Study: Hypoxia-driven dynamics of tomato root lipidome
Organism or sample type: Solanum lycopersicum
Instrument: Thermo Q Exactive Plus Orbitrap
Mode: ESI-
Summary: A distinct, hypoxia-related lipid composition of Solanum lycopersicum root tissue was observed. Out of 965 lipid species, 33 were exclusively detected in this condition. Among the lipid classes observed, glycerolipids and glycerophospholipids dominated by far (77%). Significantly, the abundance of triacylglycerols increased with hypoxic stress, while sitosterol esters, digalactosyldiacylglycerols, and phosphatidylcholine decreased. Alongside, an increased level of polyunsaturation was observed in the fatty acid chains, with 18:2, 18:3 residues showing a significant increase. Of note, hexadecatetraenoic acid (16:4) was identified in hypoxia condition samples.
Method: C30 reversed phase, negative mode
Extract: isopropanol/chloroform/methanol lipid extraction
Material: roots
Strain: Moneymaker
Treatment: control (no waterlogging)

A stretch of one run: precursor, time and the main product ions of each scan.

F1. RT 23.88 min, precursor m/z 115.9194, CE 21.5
strong (>30%): 115.9194
medium (5-30%): 99.9243

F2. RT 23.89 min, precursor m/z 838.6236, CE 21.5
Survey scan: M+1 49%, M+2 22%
strong (>30%): 115.9194 158.9745
medium (5-30%): 100.9322

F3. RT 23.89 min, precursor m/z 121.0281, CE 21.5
strong (>30%): 121.0283
medium (5-30%): 94.0284
weak (<5%): 101.8494 113.9863

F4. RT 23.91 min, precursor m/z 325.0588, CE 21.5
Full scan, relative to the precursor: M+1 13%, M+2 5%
strong (>30%): 162.0246 325.0590
medium (5-30%): 163.0324
weak (<5%): 161.0169 175.8651 223.9889

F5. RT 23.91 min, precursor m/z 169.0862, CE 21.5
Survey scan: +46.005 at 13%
strong (>30%): 125.0959 169.0862
medium (5-30%): 71.0486 97.0645 125.0592
weak (<5%): 130.1277 166.9584

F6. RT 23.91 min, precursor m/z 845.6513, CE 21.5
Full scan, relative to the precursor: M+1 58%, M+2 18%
strong (>30%): 179.0275 579.3469
medium (5-30%): 59.0143 93.9539 93.9592 182.1128 195.0238 283.2650 403.3624 624.5770

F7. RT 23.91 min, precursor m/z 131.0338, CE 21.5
strong (>30%): 87.0438 99.9243 113.9249
medium (5-30%): 85.0645 98.9377 131.0338
weak (<5%): 50.0543 118.8526

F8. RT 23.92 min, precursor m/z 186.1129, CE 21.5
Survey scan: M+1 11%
strong (>30%): 125.0959 186.1127
medium (5-30%): 142.8970 158.8920
weak (<5%): 89.9873 139.8886 141.9033 142.0940

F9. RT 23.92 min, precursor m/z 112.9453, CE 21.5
strong (>30%): 68.9943

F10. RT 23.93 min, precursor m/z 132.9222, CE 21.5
strong (>30%): 115.9194
medium (5-30%): 100.9322 132.9223
weak (<5%): 116.9196

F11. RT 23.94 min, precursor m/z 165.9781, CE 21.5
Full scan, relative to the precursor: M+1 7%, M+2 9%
strong (>30%): 165.9781
weak (<5%): 134.0053

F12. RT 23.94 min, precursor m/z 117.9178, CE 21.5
strong (>30%): 99.9244 117.9179
medium (5-30%): 100.9245
weak (<5%): 101.9226

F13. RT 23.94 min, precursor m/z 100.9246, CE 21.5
strong (>30%): 99.9244 100.9246 100.9322
weak (<5%): 100.8975 100.9638 101.0227

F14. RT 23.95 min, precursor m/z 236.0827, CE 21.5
strong (>30%): 176.0245 178.0400
medium (5-30%): 58.0871 91.9299 103.9187 103.9297 107.9250 112.9829 135.9933 145.9295 146.9371 174.0091 190.9283 203.8996 203.9405 204.9392 236.0831
weak (<5%): 78.9501

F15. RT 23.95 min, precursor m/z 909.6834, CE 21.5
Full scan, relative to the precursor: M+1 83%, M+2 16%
strong (>30%): 183.0393 187.8327 229.0114 699.4355 774.8490

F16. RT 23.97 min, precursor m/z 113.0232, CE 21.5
strong (>30%): 68.9943

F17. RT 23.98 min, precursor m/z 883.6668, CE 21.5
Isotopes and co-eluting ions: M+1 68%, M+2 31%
strong (>30%): 68.9391
medium (5-30%): 68.9351
weak (<5%): 71.0479 86.0215 115.9324 129.9121 133.9492 163.0321 197.9782 311.8374 717.9796

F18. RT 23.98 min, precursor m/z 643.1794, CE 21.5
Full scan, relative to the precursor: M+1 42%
strong (>30%): 115.9195 158.9745
medium (5-30%): 100.9321 408.9321
weak (<5%): 79.9030 79.9707 113.0682 116.9267 182.8861

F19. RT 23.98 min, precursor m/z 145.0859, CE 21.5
strong (>30%): 100.9322 115.9194
medium (5-30%): 99.9244 101.0592 101.9323 116.9196
weak (<5%): 83.0488 99.0801 116.9275 145.0858

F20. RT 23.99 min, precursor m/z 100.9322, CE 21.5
strong (>30%): 99.9243 100.9246 100.9322
weak (<5%): 100.9656 101.0229

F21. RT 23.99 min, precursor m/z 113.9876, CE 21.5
strong (>30%): 68.9942 69.9976
medium (5-30%): 97.9298 113.9876
weak (<5%): 59.0487

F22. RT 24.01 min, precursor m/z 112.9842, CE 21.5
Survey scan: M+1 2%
strong (>30%): 68.9942
medium (5-30%): 112.9842

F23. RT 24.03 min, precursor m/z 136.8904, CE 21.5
strong (>30%): 136.8905
medium (5-30%): 69.9704 93.0331
weak (<5%): 51.0365 69.9665 107.8842

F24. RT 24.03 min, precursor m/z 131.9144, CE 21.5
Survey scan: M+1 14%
strong (>30%): 115.9193
medium (5-30%): 99.9244 100.9323

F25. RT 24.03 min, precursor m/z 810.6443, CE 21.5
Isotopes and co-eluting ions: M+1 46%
strong (>30%): 112.9842
medium (5-30%): 68.9943
weak (<5%): 277.2164

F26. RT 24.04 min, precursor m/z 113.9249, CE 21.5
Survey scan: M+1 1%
strong (>30%): 68.9942 69.9976 113.9249
medium (5-30%): 97.9299
weak (<5%): 57.0330 59.0486

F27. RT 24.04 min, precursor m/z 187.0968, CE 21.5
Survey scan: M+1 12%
strong (>30%): 125.0959 187.0968
medium (5-30%): 142.8972 143.8977 158.8919 159.8929
weak (<5%): 59.0122 99.9244 115.9191 125.0597 126.0993 143.0702 143.1067 169.0862

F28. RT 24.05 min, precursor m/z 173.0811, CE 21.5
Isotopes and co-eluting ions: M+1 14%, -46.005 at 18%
strong (>30%): 111.0802 173.0810
medium (5-30%): 59.0123 70.9642 99.9246 129.8776
weak (<5%): 77.0538 100.9322 112.0831 115.9194 116.9273 127.1119 129.0542 129.0904 155.8860 156.8936

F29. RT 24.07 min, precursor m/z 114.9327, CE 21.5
strong (>30%): 99.9243 114.9327
medium (5-30%): 68.9942 97.9299
weak (<5%): 71.0125 71.0488

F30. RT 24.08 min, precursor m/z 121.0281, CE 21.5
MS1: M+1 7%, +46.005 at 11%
strong (>30%): 121.0282
weak (<5%): 94.0283

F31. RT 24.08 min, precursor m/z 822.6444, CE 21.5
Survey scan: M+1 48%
strong (>30%): 112.9842
medium (5-30%): 68.9942

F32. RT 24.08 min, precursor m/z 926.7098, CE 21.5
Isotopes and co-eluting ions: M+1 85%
strong (>30%): 68.9798 100.0389 281.2486 295.2643 323.2592
medium (5-30%): 68.9756 142.0493 305.2482 353.2706 880.7102
weak (<5%): 98.0729 101.0228 119.0337 123.8737 160.0603 160.1425 163.0326 165.1960 230.9624 373.4266 383.2810 598.9253 881.6122

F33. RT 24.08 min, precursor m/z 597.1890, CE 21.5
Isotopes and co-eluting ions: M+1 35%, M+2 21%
strong (>30%): 115.9194 158.9745
medium (5-30%): 100.9318 112.9845
weak (<5%): 59.9036 100.9260 258.8787

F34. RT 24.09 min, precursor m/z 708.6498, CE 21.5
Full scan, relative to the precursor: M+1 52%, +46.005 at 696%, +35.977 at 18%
strong (>30%): 708.6513
medium (5-30%): 411.3843
weak (<5%): 265.2163 410.3988 454.4268 466.4279 690.6414

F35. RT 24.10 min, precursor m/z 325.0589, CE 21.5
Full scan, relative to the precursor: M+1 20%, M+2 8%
strong (>30%): 325.0587
medium (5-30%): 162.0246 163.0324
weak (<5%): 87.0475 161.0160 175.8651 190.0902 230.8833 307.1893

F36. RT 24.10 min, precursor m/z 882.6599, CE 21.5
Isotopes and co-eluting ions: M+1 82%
strong (>30%): 279.2330 882.6563
medium (5-30%): 98.0764 395.3894
weak (<5%): 119.0332 163.0325 179.0549 279.2014 519.0247 531.3824 607.6177 620.4337 674.6447 836.6963

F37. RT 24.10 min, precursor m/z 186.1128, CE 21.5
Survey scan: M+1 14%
strong (>30%): 125.0959 158.8919 186.1127
medium (5-30%): 142.8969
weak (<5%): 77.9512 100.8556 127.8881 139.8881 141.9024 143.0705 168.0211

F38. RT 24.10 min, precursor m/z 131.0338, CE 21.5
strong (>30%): 87.0437 99.9243 113.9249
medium (5-30%): 69.0330 85.0645 98.9377 113.0229 131.0338

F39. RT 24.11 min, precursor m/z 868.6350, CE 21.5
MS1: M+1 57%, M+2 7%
strong (>30%): 115.9194 158.9745 279.2329
medium (5-30%): 100.9321 381.3739
weak (<5%): 606.4515

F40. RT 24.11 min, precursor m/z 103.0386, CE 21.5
strong (>30%): 57.0331 59.0487 103.0387
medium (5-30%): 99.9244 100.9246
